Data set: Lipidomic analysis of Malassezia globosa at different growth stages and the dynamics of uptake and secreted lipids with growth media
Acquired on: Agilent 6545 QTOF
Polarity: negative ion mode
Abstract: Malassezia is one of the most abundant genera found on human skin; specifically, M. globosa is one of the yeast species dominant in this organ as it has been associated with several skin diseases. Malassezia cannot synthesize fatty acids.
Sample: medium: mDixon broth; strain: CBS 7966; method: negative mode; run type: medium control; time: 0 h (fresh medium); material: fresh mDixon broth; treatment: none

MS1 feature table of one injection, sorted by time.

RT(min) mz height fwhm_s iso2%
16.51 825.629 1.0e3 9 -
16.51 231.012 9.5e2 2 -
16.52 415.321 1.4e3 14 -
16.52 134.895 1.1e3 3 -
16.52 565.380 9.8e2 8 -
16.53 207.011 1.7e3 5 -
16.53 530.469 2.2e3 6 -
16.53 1175.780 1.1e3 11 -
16.54 559.329 1.7e3 49 -
16.54 445.318 1.2e3 5 -
16.54 247.024 1.2e3 7 -
16.54 443.320 9.7e2 4 -
16.55 746.615 1.5e3 18 -
16.55 220.028 1.4e3 4 -
16.55 416.325 1.4e3 5 -
16.55 326.189 1.1e3 14 -
16.58 118.997 1.2e3 11 -
16.58 337.207 1.4e3 17 -
16.58 462.313 1.1e3 3 -
16.58 247.027 1.1e3 2 -
16.59 218.929 1.7e3 2 -
16.59 202.998 2.7e3 2 -
16.59 129.003 1.3e3 3 -
16.60 182.988 1.0e3 4 -
16.61 133.009 2.8e3 4 -
16.62 104.997 2.6e3 4 -
16.62 560.331 1.1e3 4 -
16.62 158.022 1.0e3 3 -
16.64 755.515 9.7e2 5 -
16.64 728.503 1.5e3 3 -
16.64 726.505 1.2e3 7 -
16.65 657.516 2.4e3 5 -
16.65 193.012 1.2e3 8 -
16.67 223.029 1.5e3 6 -
16.67 123.902 1.2e3 3 -
16.68 175.021 1.4e3 6 -
16.68 239.060 2.6e3 6 -
16.69 313.079 1.7e3 5 -
16.69 218.032 1.5e3 10 -
16.69 1315.302 1.0e3 6 102
